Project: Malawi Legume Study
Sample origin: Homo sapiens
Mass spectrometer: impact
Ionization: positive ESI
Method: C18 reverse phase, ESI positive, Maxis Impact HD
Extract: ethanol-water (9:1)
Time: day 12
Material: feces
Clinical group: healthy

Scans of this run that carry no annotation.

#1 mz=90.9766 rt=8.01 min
78.9985; 539 | 88.0065; 1000

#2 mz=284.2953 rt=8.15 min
80.9498; 89 | 111.1193; 75 | 115.0387; 99 | 149.1313; 78 | 167.1478; 167 | 195.1692; 92 | 216.9159; 82 | 238.8761; 82 | 251.9005; 174 | 261.8971; 287 | 265.2471; 167 | 279.9023; 232 | 282.2243; 89 | 284.2918; 1000

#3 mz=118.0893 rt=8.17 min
76.9354; 138 | 94.9285; 38 | 94.9426; 92 | 118.0854; 1000

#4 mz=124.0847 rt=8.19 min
84.0552; 28 | 115.9629; 22 | 122.0842; 23 | 124.0874; 1000

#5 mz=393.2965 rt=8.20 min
97.1094; 57 | 121.0324; 61 | 144.9422; 63 | 149.0234; 1000 | 150.0269; 173 | 167.0333; 167 | 173.1346; 46 | 254.8212; 51 | 255.2052; 40 | 264.2708; 51 | 335.0046; 53 | 350.8292; 44 | 377.3203; 49 | 393.3001; 338

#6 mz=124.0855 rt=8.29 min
84.0488; 43 | 97.0789; 25 | 107.0622; 23 | 116.9743; 37 | 124.0869; 1000

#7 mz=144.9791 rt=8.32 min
85.0376; 67 | 103.9567; 131 | 116.9723; 42 | 118.0650; 44 | 121.9651; 1000 | 135.9662; 56 | 144.9812; 351

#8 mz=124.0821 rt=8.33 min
83.0605; 1000 | 84.0467; 421 | 97.0748; 671 | 105.9527; 250 | 122.1014; 329

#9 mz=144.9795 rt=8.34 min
102.0681; 55 | 121.9349; 81 | 121.9663; 1000 | 122.9609; 65 | 123.9674; 81 | 127.9734; 45 | 131.9622; 230 | 144.9812; 263

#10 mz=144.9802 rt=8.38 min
104.0409; 33 | 104.0486; 61 | 117.9462; 59 | 121.9660; 1000 | 122.9678; 67 | 131.9605; 153 | 144.9831; 205

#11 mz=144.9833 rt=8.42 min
117.9737; 36 | 119.9712; 26 | 121.9660; 1000 | 122.9691; 32 | 123.9666; 36 | 131.9588; 168 | 144.9816; 623

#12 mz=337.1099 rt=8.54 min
168.9571; 500 | 218.8609; 639 | 269.0605; 833 | 284.1317; 611 | 303.2982; 528 | 321.3141; 1000 | 335.1758; 500

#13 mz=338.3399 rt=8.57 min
80.9484; 524 | 82.9484; 1000 | 99.1163; 809 | 109.1046; 762 | 111.1192; 619 | 128.1041; 548 | 135.0009; 952 | 155.1033; 762 | 167.1798; 643 | 184.8908; 666 | 203.0807; 476 | 265.9221; 524 | 274.1011; 881 | 309.3192; 619

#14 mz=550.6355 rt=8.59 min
140.0634; 32 | 175.1315; 29 | 185.8835; 39 | 224.8840; 29 | 233.2241; 37 | 243.9405; 37 | 271.1200; 40 | 298.3486; 110 | 384.7416; 59 | 446.7077; 40 | 488.9876; 31 | 505.9565; 33 | 547.3795; 75 | 550.6299; 1000

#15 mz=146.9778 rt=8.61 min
118.9690; 57 | 121.9596; 49 | 123.9637; 1000 | 126.0721; 38 | 133.9587; 74 | 146.9786; 211

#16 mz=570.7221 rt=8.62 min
90.9804; 94 | 144.0474; 72 | 170.1865; 83 | 185.8983; 83 | 300.2821; 83 | 313.1952; 72 | 331.1173; 80 | 450.2054; 124 | 507.7461; 72 | 525.3539; 108 | 526.3560; 97 | 564.4101; 83 | 568.5639; 262 | 570.7222; 1000

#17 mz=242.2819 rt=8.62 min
85.1023; 131 | 90.9846; 61 | 146.0679; 36 | 184.8856; 44 | 185.8856; 42 | 205.0924; 36 | 207.1397; 55 | 213.1663; 42 | 228.8886; 44 | 233.8928; 53 | 242.2838; 1000

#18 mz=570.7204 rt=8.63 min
117.0924; 103 | 137.1091; 61 | 235.9133; 69 | 237.0550; 67 | 240.1643; 71 | 282.2769; 67 | 284.7985; 83 | 300.2879; 83 | 301.9579; 71 | 312.3017; 63 | 381.9280; 73 | 508.4645; 81 | 568.5701; 158 | 570.7179; 1000

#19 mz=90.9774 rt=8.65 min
79.0025; 100 | 87.9481; 162 | 88.0067; 1000 | 89.0044; 312

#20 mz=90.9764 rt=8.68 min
88.0045; 1000 | 88.5068; 283 | 89.0022; 333

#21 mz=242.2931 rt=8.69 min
113.1312; 704 | 133.9724; 704 | 135.0611; 852 | 141.0515; 963 | 174.0860; 740 | 184.8615; 740 | 211.1019; 1000

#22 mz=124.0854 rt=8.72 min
82.0620; 10 | 83.0609; 14 | 83.1161; 7 | 96.0385; 9 | 101.9507; 10 | 102.9556; 11 | 115.9626; 11 | 116.9628; 12 | 124.0867; 1000

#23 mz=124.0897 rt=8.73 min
83.0611; 29 | 84.0504; 7 | 101.9490; 7 | 116.9713; 5 | 124.0873; 1000

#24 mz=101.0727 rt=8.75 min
83.0875; 58 | 98.0102; 91 | 101.0715; 1000

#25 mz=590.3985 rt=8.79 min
117.0873; 61 | 193.0809; 30 | 216.9231; 31 | 226.9662; 31 | 252.8721; 40 | 284.8097; 34 | 352.8055; 58 | 352.8751; 36 | 498.0264; 32 | 587.5491; 751 | 588.4606; 35 | 588.5485; 572 | 588.8912; 72 | 590.4019; 1000

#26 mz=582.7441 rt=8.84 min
80.9488; 633 | 117.0913; 1000 | 175.1303; 404 | 186.1265; 550 | 228.8172; 339 | 244.1592; 449 | 248.8630; 330 | 270.2819; 312 | 273.1740; 312 | 343.7876; 413 | 369.7824; 330 | 371.1781; 303 | 536.5088; 321 | 579.5451; 385

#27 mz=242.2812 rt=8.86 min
85.1029; 105 | 106.0659; 42 | 155.0782; 40 | 184.8870; 28 | 198.2156; 32 | 199.1161; 53 | 226.0791; 33 | 242.2830; 1000

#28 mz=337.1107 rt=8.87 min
165.0533; 500 | 186.8876; 400 | 191.9002; 675 | 203.0324; 625 | 214.0936; 525 | 256.0168; 400 | 266.9897; 725 | 334.1709; 450 | 335.1718; 1000

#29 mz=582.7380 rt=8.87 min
186.1265; 392 | 190.9013; 418 | 216.9274; 418 | 244.1585; 607 | 280.2626; 1000 | 284.8176; 734 | 296.9165; 418 | 378.8242; 532 | 438.7982; 418 | 545.4863; 405 | 579.6703; 646 | 580.0517; 430 | 580.4594; 544 | 580.6894; 405

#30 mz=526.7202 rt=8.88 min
184.8910; 145 | 190.8996; 1000 | 191.9077; 121 | 208.9126; 484 | 209.9162; 180 | 226.9463; 118 | 252.8831; 145 | 320.8642; 118 | 446.7193; 125 | 457.8295; 118 | 523.6005; 187 | 524.3502; 163 | 524.5306; 107 | 524.5947; 111

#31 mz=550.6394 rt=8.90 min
101.0718; 253 | 163.1457; 243 | 212.0130; 253 | 295.2701; 293 | 296.3226; 354 | 298.3466; 1000 | 346.8009; 424 | 379.3386; 243 | 385.0900; 243 | 446.7035; 273 | 479.1786; 263 | 535.3323; 293 | 547.9358; 273 | 548.0580; 495

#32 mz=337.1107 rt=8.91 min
108.0584; 903 | 184.8899; 1000 | 219.1373; 613 | 264.8579; 549 | 335.2242; 516

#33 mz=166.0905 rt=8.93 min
80.9490; 106 | 84.0468; 131 | 107.0551; 136 | 123.0982; 121 | 124.0874; 1000 | 125.0889; 207 | 135.0968; 111 | 147.0430; 157 | 148.0554; 106 | 163.8606; 86

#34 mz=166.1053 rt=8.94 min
83.0555; 91 | 84.0430; 56 | 97.0616; 91 | 108.0451; 43 | 110.9034; 118 | 123.0863; 112 | 123.9725; 56 | 124.0866; 1000 | 125.0874; 128 | 147.0909; 51 | 149.0784; 53

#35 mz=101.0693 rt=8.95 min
98.0060; 104 | 101.0702; 1000

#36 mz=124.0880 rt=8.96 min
82.0640; 12 | 83.0605; 20 | 116.9670; 7 | 121.9644; 10 | 124.0870; 1000

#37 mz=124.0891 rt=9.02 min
82.0633; 6 | 83.0599; 7 | 107.0577; 16 | 115.9626; 8 | 124.0867; 1000

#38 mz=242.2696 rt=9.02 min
85.0999; 1000 | 141.1590; 279 | 173.9908; 291 | 184.8942; 523 | 216.1215; 221 | 225.0947; 233 | 238.8807; 267

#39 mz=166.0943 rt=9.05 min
84.0446; 114 | 117.9636; 91 | 124.0482; 43 | 124.0869; 1000 | 125.0710; 63 | 125.0897; 91

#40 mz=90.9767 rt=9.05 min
88.0057; 1000 | 89.0020; 1000

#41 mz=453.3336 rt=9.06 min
80.9469; 203 | 138.1227; 110 | 158.9589; 107 | 184.1359; 341 | 184.8796; 124 | 187.0412; 286 | 188.0354; 97 | 216.9192; 166 | 226.9571; 190 | 252.8701; 103 | 284.8173; 197 | 285.8148; 162 | 437.4172; 135 | 453.3300; 1000

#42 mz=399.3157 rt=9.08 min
107.9686; 71 | 190.8991; 71 | 222.9554; 71 | 259.1192; 84 | 284.8106; 257 | 284.8529; 77 | 326.9730; 113 | 333.0279; 106 | 334.8160; 80 | 335.2229; 80 | 353.7904; 68 | 397.2624; 183 | 397.3178; 154 | 399.3105; 1000

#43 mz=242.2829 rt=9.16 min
90.9598; 63 | 124.0596; 80 | 133.9727; 122 | 171.0650; 54 | 177.9751; 66 | 192.8749; 56 | 221.0196; 80 | 242.2821; 1000

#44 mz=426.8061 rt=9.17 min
90.9762; 1000 | 158.9607; 76 | 184.8894; 93 | 189.0196; 76 | 190.9000; 81 | 208.9172; 76 | 226.9232; 69 | 226.9535; 233 | 242.8493; 133 | 252.8768; 103 | 276.1186; 69 | 310.8318; 98 | 361.0239; 103 | 425.2584; 111

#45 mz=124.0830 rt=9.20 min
83.0608; 23 | 84.0827; 11 | 107.0621; 11 | 107.0880; 9 | 115.9368; 9 | 124.0868; 1000

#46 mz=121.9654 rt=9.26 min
103.9570; 52 | 121.9651; 1000

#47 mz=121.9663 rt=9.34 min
83.0620; 62 | 103.9575; 68 | 121.9655; 1000

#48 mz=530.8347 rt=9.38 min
90.9790; 399 | 101.0734; 87 | 158.9592; 217 | 161.0236; 108 | 170.0390; 108 | 184.8869; 102 | 203.0662; 121 | 222.9733; 93 | 226.9529; 1000 | 227.9618; 93 | 234.0343; 108 | 362.9121; 90 | 381.1912; 90 | 528.4333; 93

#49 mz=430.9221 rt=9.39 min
90.9762; 323 | 127.1486; 74 | 158.9666; 106 | 184.8871; 123 | 216.9321; 77 | 226.9491; 1000 | 332.1837; 77 | 342.7696; 106 | 344.1917; 89 | 364.9855; 83 | 365.0248; 100 | 428.3040; 206 | 429.2812; 97 | 429.3245; 292

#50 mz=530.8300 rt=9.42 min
90.9781; 251 | 96.9238; 67 | 107.9679; 72 | 158.9647; 539 | 185.8922; 109 | 191.8997; 69 | 193.0498; 80 | 226.9511; 1000 | 227.9624; 101 | 247.0855; 77 | 291.1201; 75 | 332.0079; 80 | 373.0300; 85 | 403.0291; 77

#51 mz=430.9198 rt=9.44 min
90.9777; 140 | 129.9859; 80 | 158.9650; 269 | 161.0133; 69 | 175.0313; 77 | 202.8980; 143 | 203.0652; 86 | 226.9525; 1000 | 233.1515; 86 | 260.0857; 69 | 415.3113; 86 | 429.2580; 175 | 429.2965; 80 | 429.3617; 95

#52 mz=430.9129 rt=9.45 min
107.9677; 84 | 158.9637; 345 | 162.9076; 71 | 169.0261; 76 | 189.1172; 81 | 191.9041; 69 | 226.9513; 1000 | 227.9347; 89 | 252.8811; 94 | 262.9557; 102 | 386.9575; 71 | 428.3168; 127 | 429.2639; 145 | 429.3138; 84

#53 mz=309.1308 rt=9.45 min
82.9456; 74 | 90.9768; 90 | 121.9507; 94 | 175.0313; 60 | 226.0962; 60 | 263.9590; 60 | 290.8859; 53 | 307.1440; 161 | 307.1936; 60 | 309.1309; 1000

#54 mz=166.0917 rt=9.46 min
84.0458; 105 | 123.0913; 95 | 124.0873; 1000 | 125.0850; 260 | 126.0665; 150 | 148.0875; 215 | 149.0629; 145

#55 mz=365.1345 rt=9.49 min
90.9751; 190 | 123.0398; 97 | 135.0053; 37 | 156.9773; 41 | 184.8816; 43 | 191.0262; 47 | 209.0391; 54 | 215.1250; 49 | 237.1092; 58 | 252.8704; 80 | 307.1494; 39 | 309.1614; 58 | 363.0862; 49 | 365.1323; 1000

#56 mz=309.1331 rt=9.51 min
124.0713; 67 | 139.0352; 75 | 158.9645; 117 | 173.0993; 78 | 174.9955; 84 | 208.1771; 64 | 241.0389; 59 | 241.9062; 53 | 249.1121; 78 | 251.1164; 78 | 307.1087; 134 | 307.1799; 70 | 307.2234; 59 | 309.1294; 1000

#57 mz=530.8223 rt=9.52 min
90.9780; 167 | 148.0166; 62 | 158.9622; 353 | 184.8875; 94 | 222.9685; 66 | 225.9901; 52 | 226.9507; 1000 | 258.0077; 58 | 270.9756; 54 | 286.8251; 58 | 294.9129; 52 | 316.9678; 90 | 362.9262; 82 | 394.1259; 58

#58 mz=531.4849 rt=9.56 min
80.9493; 27 | 87.9770; 29 | 90.9754; 79 | 158.9624; 337 | 160.9885; 41 | 190.8960; 29 | 190.9603; 28 | 210.0902; 35 | 226.9513; 1000 | 252.8737; 33 | 294.9510; 33 | 326.8905; 35 | 513.0371; 44 | 531.4861; 866

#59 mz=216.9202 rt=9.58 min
80.9482; 1000 | 90.9777; 206 | 147.9928; 119 | 148.9362; 93 | 158.9666; 104 | 215.1689; 51 | 216.9185; 63

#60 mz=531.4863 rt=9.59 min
90.9799; 55 | 135.0040; 27 | 158.9657; 162 | 190.9054; 23 | 191.9016; 17 | 226.9514; 354 | 294.9379; 20 | 326.8897; 33 | 326.9452; 34 | 362.9253; 40 | 401.0018; 26 | 457.1031; 17 | 529.5463; 17 | 531.4860; 1000

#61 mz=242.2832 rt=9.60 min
85.1001; 63 | 106.9525; 57 | 107.9665; 156 | 155.1834; 72 | 172.9812; 72 | 176.0658; 39 | 177.0137; 57 | 242.2816; 1000

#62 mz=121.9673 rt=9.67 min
82.0642; 103 | 119.9666; 57 | 121.9665; 1000

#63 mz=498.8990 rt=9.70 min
90.9772; 298 | 158.9075; 109 | 158.9647; 382 | 169.0040; 106 | 184.8928; 171 | 226.9519; 1000 | 227.9531; 146 | 254.2331; 93 | 260.9809; 93 | 295.8891; 118 | 305.1724; 112 | 362.9276; 115 | 367.0353; 102 | 430.9121; 96

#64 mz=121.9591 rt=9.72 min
95.0598; 1000

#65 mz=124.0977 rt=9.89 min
83.0613; 912 | 84.0644; 736 | 107.0643; 1000 | 121.9676; 677

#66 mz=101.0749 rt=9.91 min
100.5101; 86 | 101.0713; 1000

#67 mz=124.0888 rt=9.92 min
83.0567; 6 | 121.9676; 8 | 124.0868; 1000

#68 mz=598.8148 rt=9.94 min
87.0325; 112 | 90.9788; 110 | 93.0716; 93 | 120.9921; 118 | 158.9633; 244 | 160.8041; 104 | 226.9536; 1000 | 227.9517; 104 | 294.9383; 110 | 311.1568; 87 | 311.3105; 87 | 345.2417; 84 | 362.8479; 90 | 362.9298; 225

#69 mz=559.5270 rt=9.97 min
90.9773; 143 | 158.9637; 374 | 175.0099; 241 | 226.9505; 1000 | 284.8258; 133 | 293.8658; 172 | 321.9206; 158 | 336.9216; 148 | 352.8976; 187 | 354.2417; 128 | 396.9200; 133 | 420.7986; 182 | 457.2744; 138 | 514.9315; 153

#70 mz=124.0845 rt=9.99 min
83.0615; 8 | 95.0590; 6 | 107.0596; 8 | 122.0782; 6 | 124.0869; 1000

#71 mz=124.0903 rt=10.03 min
83.0674; 14 | 122.0843; 12 | 124.0872; 1000

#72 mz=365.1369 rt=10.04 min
80.9525; 51 | 90.9770; 918 | 91.9805; 66 | 158.9618; 574 | 162.9967; 101 | 167.0181; 75 | 199.9490; 48 | 226.9494; 374 | 234.0166; 51 | 243.0945; 55 | 253.8797; 53 | 294.9358; 103 | 363.1725; 53 | 365.1356; 1000

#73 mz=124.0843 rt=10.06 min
83.0585; 15 | 100.9506; 8 | 124.0869; 1000

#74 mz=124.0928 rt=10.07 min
83.0628; 1000 | 107.0617; 810

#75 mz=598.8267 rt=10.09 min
90.9765; 150 | 158.9260; 83 | 158.9652; 331 | 191.1481; 72 | 200.9522; 85 | 226.7927; 94 | 226.9530; 1000 | 227.9509; 72 | 228.9581; 72 | 274.9218; 112 | 294.9345; 125 | 362.9265; 354 | 386.9869; 72 | 392.8850; 72

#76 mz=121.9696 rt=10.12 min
83.0552; 65 | 121.9667; 1000

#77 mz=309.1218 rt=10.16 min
90.9780; 1000 | 107.9689; 245 | 147.0140; 245 | 172.0327; 323 | 174.0179; 274 | 174.9343; 225 | 175.0310; 265 | 195.9693; 402 | 240.9711; 216 | 241.0379; 225 | 254.1270; 333 | 260.8857; 216 | 264.1069; 265 | 307.1905; 421

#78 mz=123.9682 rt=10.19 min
82.0551; 214 | 83.0617; 1000 | 100.9470; 262 | 112.8814; 175

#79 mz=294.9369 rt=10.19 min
90.9774; 865 | 131.0593; 32 | 147.0570; 32 | 150.1944; 30 | 158.9640; 1000 | 176.9751; 27 | 177.0807; 33 | 210.0704; 22 | 221.1185; 26 | 226.9510; 672 | 227.1446; 32 | 227.9492; 32 | 237.1075; 51 | 293.1340; 28

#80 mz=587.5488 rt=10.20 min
80.9524; 62 | 156.9846; 63 | 209.1490; 62 | 216.9209; 205 | 218.9195; 74 | 226.9510; 263 | 250.9124; 62 | 352.9040; 83 | 420.8942; 102 | 518.9813; 58 | 545.0037; 60 | 564.7628; 56 | 585.4885; 74 | 587.5494; 1000

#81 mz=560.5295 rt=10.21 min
90.9756; 317 | 158.9661; 436 | 189.0515; 205 | 190.9003; 112 | 226.9496; 1000 | 253.2038; 124 | 270.9234; 131 | 330.8391; 135 | 343.2281; 135 | 355.8957; 116 | 431.8539; 131 | 471.0569; 116 | 558.4948; 189 | 560.5213; 923

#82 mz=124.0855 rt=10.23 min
82.0658; 6 | 83.0499; 5 | 84.0819; 5 | 99.0941; 5 | 107.0580; 11 | 124.0874; 1000

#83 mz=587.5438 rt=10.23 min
120.9876; 53 | 170.9603; 51 | 216.9311; 123 | 226.9171; 48 | 226.9541; 187 | 260.1693; 51 | 282.2848; 49 | 335.9249; 74 | 351.0001; 62 | 352.8973; 93 | 436.1808; 49 | 463.6613; 49 | 585.5289; 83 | 587.5485; 1000

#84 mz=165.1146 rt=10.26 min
83.0597; 329 | 106.0735; 341 | 107.0611; 329 | 110.0853; 402 | 118.9620; 256 | 119.9739; 488 | 120.0863; 293 | 124.0853; 1000 | 148.0900; 219

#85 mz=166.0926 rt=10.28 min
81.0348; 98 | 84.0430; 71 | 107.0579; 60 | 123.0839; 134 | 124.0883; 1000 | 126.0359; 65 | 148.0895; 92 | 150.0737; 62

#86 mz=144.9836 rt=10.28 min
85.0389; 13 | 118.9658; 10 | 121.9658; 1000 | 123.9644; 71 | 131.9604; 114 | 144.9820; 280

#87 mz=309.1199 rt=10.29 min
106.9521; 889 | 140.9690; 422 | 153.0638; 489 | 156.9827; 378 | 172.0373; 466 | 174.9432; 667 | 175.0438; 644 | 202.0957; 355 | 213.9829; 511 | 250.1556; 444 | 262.9396; 466 | 267.1129; 378 | 269.1363; 622 | 279.1519; 1000

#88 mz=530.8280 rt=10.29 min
90.9772; 181 | 132.9867; 35 | 135.0015; 35 | 158.9653; 369 | 190.9987; 37 | 216.9265; 39 | 226.9514; 1000 | 227.9523; 68 | 248.9765; 39 | 258.9971; 34 | 280.9906; 42 | 341.2120; 37 | 398.9430; 37 | 512.1501; 39

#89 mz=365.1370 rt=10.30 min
90.9770; 806 | 91.9819; 146 | 158.9089; 62 | 158.9647; 1000 | 160.0057; 51 | 162.9966; 60 | 170.0300; 60 | 206.0837; 58 | 226.9507; 921 | 227.9547; 102 | 306.1807; 53 | 362.9750; 53 | 363.1771; 60 | 365.1375; 495

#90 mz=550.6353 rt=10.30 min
82.9500; 20 | 108.9466; 25 | 158.9619; 48 | 226.9494; 15 | 251.9955; 15 | 274.9903; 16 | 286.9959; 15 | 296.3315; 40 | 298.3465; 93 | 299.3518; 26 | 315.9600; 25 | 345.2324; 42 | 502.9337; 16 | 550.6298; 1000

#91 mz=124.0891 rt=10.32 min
84.0561; 6 | 92.9350; 9 | 93.9400; 12 | 124.0871; 1000
